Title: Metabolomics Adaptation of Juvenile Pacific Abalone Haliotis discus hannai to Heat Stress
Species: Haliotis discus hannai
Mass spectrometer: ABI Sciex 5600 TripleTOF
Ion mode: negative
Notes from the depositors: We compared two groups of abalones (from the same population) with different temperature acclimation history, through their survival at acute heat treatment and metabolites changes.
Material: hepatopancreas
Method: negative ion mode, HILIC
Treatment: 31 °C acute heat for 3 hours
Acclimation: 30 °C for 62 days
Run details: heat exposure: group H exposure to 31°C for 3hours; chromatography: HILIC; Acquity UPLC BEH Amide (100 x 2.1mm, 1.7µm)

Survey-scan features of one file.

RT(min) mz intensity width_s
5.52 654.927 2.0e3 3
5.52 769.925 2.0e3 3
5.52 466.953 1.7e3 4
5.52 478.928 1.5e3 5
5.52 1104.881 1.5e3 5
5.53 200.064 1.6e4 3
5.53 752.881 4.7e3 5
5.53 390.064 3.9e3 5
5.53 686.906 3.7e3 5
5.53 364.077 3.5e3 3
5.53 528.093 3.5e3 3
5.53 468.067 3.0e3 3
5.53 694.835 2.7e3 6
5.53 768.912 2.7e3 5
5.53 940.860 2.7e3 5
5.53 328.017 2.1e3 3
5.53 792.875 2.0e3 5
5.53 824.770 1.9e3 6
5.53 710.868 1.8e3 6
5.53 368.081 1.7e3 5
5.53 405.951 1.6e3 6
5.53 519.934 1.6e3 4
5.55 392.958 1.3e4 8
5.55 218.021 1.3e4 6
5.55 458.932 1.3e4 6
5.55 474.965 1.2e4 6
5.55 308.057 1.1e4 5
5.55 564.902 7.9e3 6
5.55 222.047 7.9e3 4
5.55 288.071 7.8e3 5
5.55 482.895 7.1e3 7
5.55 304.054 6.9e3 4
5.55 580.935 6.7e3 6
5.55 498.928 5.8e3 6
5.55 670.872 5.0e3 6
5.55 140.039 4.6e3 4
5.55 386.061 4.5e3 3
5.55 604.898 4.2e3 6
5.55 382.035 4.1e3 5
5.55 74.027 3.7e3 5
5.55 858.852 3.2e3 5
5.55 628.861 3.1e3 6
5.55 144.074 2.8e3 8
5.55 464.041 2.6e3 3
5.55 550.075 2.6e3 3
5.55 776.848 2.6e3 6
5.55 718.799 2.5e3 6
5.55 262.041 2.4e3 4
5.55 158.050 2.2e3 3
5.55 410.023 2.1e3 3
5.55 734.828 1.9e3 6
5.55 652.822 1.8e3 7
5.55 988.782 1.7e3 2
5.55 299.020 1.5e3 6
5.56 239.089 1.4e4 3
5.56 196.038 1.3e4 5
5.56 376.925 1.2e4 8
5.56 400.886 8.5e3 5
5.56 124.013 8.1e3 15
5.56 149.052 7.1e3 3
5.56 300.027 5.5e3 5
5.56 416.920 5.5e3 4
5.56 612.826 4.7e3 4
5.56 144.982 4.4e3 7
5.56 506.858 4.4e3 5
5.56 347.903 3.1e3 3
5.56 546.850 2.5e3 8
5.56 378.904 1.8e3 4
5.56 436.952 1.7e3 7
5.56 354.943 1.5e3 3
5.57 294.918 1.4e4 5
5.57 334.912 5.6e3 4
5.57 183.037 5.2e3 3
5.57 146.088 5.1e3 3
5.57 440.883 3.7e3 8
5.57 284.058 3.1e3 12
5.57 204.005 2.7e3 6
5.57 220.131 2.7e3 3
5.57 162.967 2.4e3 9
5.57 302.089 2.4e3 3
5.57 258.196 2.4e3 6
5.57 213.028 2.1e3 4
5.57 272.935 1.9e3 9
5.57 116.933 1.9e3 19
5.57 356.919 1.8e3 3
5.57 453.018 1.6e3 3
5.57 187.118 1.6e3 3
5.58 100.990 5.7e3 11
5.58 166.966 4.6e3 5
5.58 152.046 2.3e3 3
5.59 122.973 8.9e3 5
5.59 365.153 4.4e3 3
5.59 182.041 2.6e3 4
5.60 397.153 6.3e3 5
5.61 127.082 4.1e3 3
5.61 470.170 1.5e3 4
5.63 446.248 1.5e3 5
5.64 236.090 1.3e4 12
5.64 382.154 1.6e3 4
5.65 319.046 9.0e3 3
